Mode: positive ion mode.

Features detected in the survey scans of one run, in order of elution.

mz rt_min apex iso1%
117.960 7.35 1.2e1 -
142.959 7.35 3.0e0 -
154.996 7.36 1.3e1 -
130.011 7.36 9.1e0 -
126.964 7.36 8.3e0 -
179.995 7.36 3.0e0 -
321.905 7.36 3.0e0 -
110.022 7.37 2.9e1 -
145.927 7.37 1.6e1 -
226.183 7.37 1.4e1 -
140.963 7.37 4.1e0 -
145.934 7.40 1.8e1 -
169.980 7.40 1.7e1 -
153.983 7.40 6.1e0 -
101.507 7.41 4.1e0 -
127.965 7.42 6.1e0 -
199.990 7.42 5.4e0 -
204.969 7.43 7.1e0 -
226.172 7.43 5.3e0 -
127.970 7.43 5.1e0 -
114.074 7.44 5.4e0 -
144.986 7.44 4.1e0 -
111.520 7.46 1.4e1 -
110.522 7.46 5.1e0 -
112.520 7.47 9.1e0 -
171.996 7.48 1.3e1 -
528.142 7.48 2.0e0 -
148.119 7.48 1.0e1 -
147.120 7.49 3.7e1 -
111.984 7.49 2.0e1 -
158.002 7.49 1.8e1 -
323.082 7.50 3.4e1 -
159.969 7.50 1.6e1 -
211.130 7.50 1.2e1 -
123.118 7.50 1.0e1 -
126.960 7.52 1.1e1 -
176.971 7.53 7.1e0 -
149.951 7.53 5.1e0 -
139.992 7.53 1.5e1 -
376.307 7.55 2.8e1 -
683.472 7.55 2.0e1 -
259.210 7.55 1.0e1 -
391.301 7.55 3.9e0 -
278.225 7.56 3.2e1 -
159.118 7.56 2.9e1 -
507.375 7.56 2.8e1 -
489.348 7.56 1.4e1 -
121.101 7.56 8.1e0 -
267.072 7.57 3.1e1 -
613.310 7.57 1.9e1 -
348.281 7.58 2.7e1 -
154.986 7.59 1.4e1 -
115.964 7.59 2.0e1 -
111.987 7.60 1.8e1 -
169.979 7.60 1.8e1 -
251.066 7.60 4.1e0 -
112.960 7.61 1.4e1 -
111.518 7.62 1.3e1 -
156.966 7.63 1.2e1 -
383.126 7.64 4.1e0 -
176.980 7.64 4.1e0 -
119.087 7.65 1.7e1 -
135.119 7.65 1.5e1 -
483.246 7.66 2.7e1 -
169.983 7.66 1.5e1 -
367.003 7.66 1.2e1 -
137.130 7.67 1.4e1 -
105.071 7.67 5.1e0 -
155.110 7.67 4.1e0 -
141.963 7.68 3.7e1 -
452.219 7.68 3.0e0 -
100.512 7.69 1.5e1 -
141.002 7.69 8.1e0 -
272.080 7.69 8.1e0 -
137.136 7.71 9.9e0 -
486.260 7.71 2.0e0 -
176.969 7.72 8.1e0 -
112.963 7.73 1.6e1 -
113.014 7.74 7.1e0 -
100.012 7.74 6.1e0 -
199.990 7.75 5.1e0 -
119.089 7.75 6.1e0 -
110.020 7.76 2.5e1 -
140.962 7.76 5.1e0 -
114.968 7.77 9.1e0 -
102.034 7.77 9.1e0 -
269.081 7.78 8.2e0 -
101.064 7.78 5.4e0 -
256.896 7.78 2.0e0 -
248.887 7.80 2.0e0 -
149.947 7.80 8.1e0 -
158.003 7.81 2.1e1 -
187.959 7.82 7.9e0 -
112.516 7.84 6.1e0 -
102.127 7.84 6.1e0 -
552.327 7.85 1.4e1 -
171.997 7.85 1.2e1 -
110.019 7.86 3.2e1 -
154.988 7.86 2.1e1 19
143.960 7.86 1.7e1 -
131.973 7.86 7.4e0 -
102.086 7.86 3.0e0 -
257.232 7.87 2.5e1 -
111.519 7.87 1.3e1 -
114.074 7.87 6.1e0 -
518.149 7.87 3.0e0 -
685.265 7.88 5.1e0 -
241.882 7.89 1.8e1 -
513.301 7.89 7.0e0 -
697.279 7.89 4.1e0 -
640.631 7.89 3.0e0 -
679.252 7.90 1.3e1 -
301.256 7.91 3.5e1 26
100.017 7.91 5.1e0 -
144.980 7.91 5.1e0 -
738.163 7.91 4.1e0 -
505.288 7.91 1.2e1 -
485.294 7.91 1.0e1 -
299.236 7.92 1.6e1 -
682.285 7.92 8.1e0 -
242.886 7.92 5.8e0 -
102.503 7.92 3.1e0 -
117.933 7.94 8.1e0 -
145.933 7.95 1.8e1 -
638.247 7.96 3.2e1 -
113.018 7.96 9.2e0 -
204.969 7.96 6.1e0 -
140.963 7.97 9.1e0 -
102.014 7.97 8.7e0 -
259.888 7.97 4.1e0 -
171.995 7.97 2.1e1 -
303.889 7.97 1.1e1 -
102.033 7.97 8.2e0 -
260.901 7.97 4.1e0 -
111.519 7.99 1.4e1 -
169.978 8.00 2.1e1 -
552.328 8.00 8.1e0 -
112.959 8.01 1.3e1 -
178.995 8.02 4.1e0 -
109.516 8.02 3.0e0 -
145.931 8.02 1.7e1 -
145.936 8.03 1.5e1 -
295.916 8.03 2.0e0 -
184.989 8.04 1.5e1 -
113.012 8.04 7.1e0 -
114.019 8.04 3.0e0 -
110.522 8.06 4.1e0 -
101.505 8.06 3.0e0 -
140.989 8.07 8.1e0 -
139.988 8.08 1.9e1 -
117.941 8.08 1.0e1 -
176.970 8.08 6.1e0 -
101.075 8.08 4.1e0 -
158.003 8.08 1.8e1 -
159.973 8.08 1.3e1 -
102.017 8.08 1.1e1 -
156.975 8.10 1.8e1 -
143.967 8.10 1.5e1 -
111.986 8.11 2.4e1 -
110.018 8.11 2.4e1 -
370.836 8.13 4.1e0 -
112.518 8.13 9.1e0 -
149.028 8.13 5.3e0 -
130.013 8.14 1.2e1 -
139.986 8.17 2.0e1 -
156.966 8.18 1.0e1 -
100.012 8.18 7.1e0 -
163.098 8.18 3.0e0 -
159.964 8.19 1.6e1 -
184.985 8.20 2.2e1 -
159.969 8.20 1.5e1 -
195.918 8.20 4.1e0 -
169.982 8.21 1.9e1 -
641.303 8.23 3.0e0 -
110.518 8.24 5.1e0 -
112.962 8.26 1.9e1 -
126.954 8.26 5.1e0 -
114.970 8.27 1.4e1 -
140.965 8.27 8.1e0 -
167.979 8.27 6.1e0 -
176.972 8.28 7.1e0 -
158.004 8.29 1.9e1 -
110.020 8.30 2.5e1 -
172.000 8.30 1.7e1 -
101.005 8.30 3.0e0 -
111.983 8.32 1.8e1 -
111.519 8.33 1.7e1 -
100.510 8.34 2.4e1 -
159.967 8.35 1.8e1 -
112.518 8.36 9.3e0 -
171.994 8.39 1.8e1 -
137.988 8.39 6.6e0 -
110.020 8.41 3.2e1 -
149.022 8.42 6.1e0 -
137.960 8.43 3.0e0 -
145.932 8.45 1.5e1 -
139.017 8.45 2.0e0 -
187.967 8.46 5.1e0 -
311.241 8.46 4.1e0 -
130.008 8.48 9.1e0 -
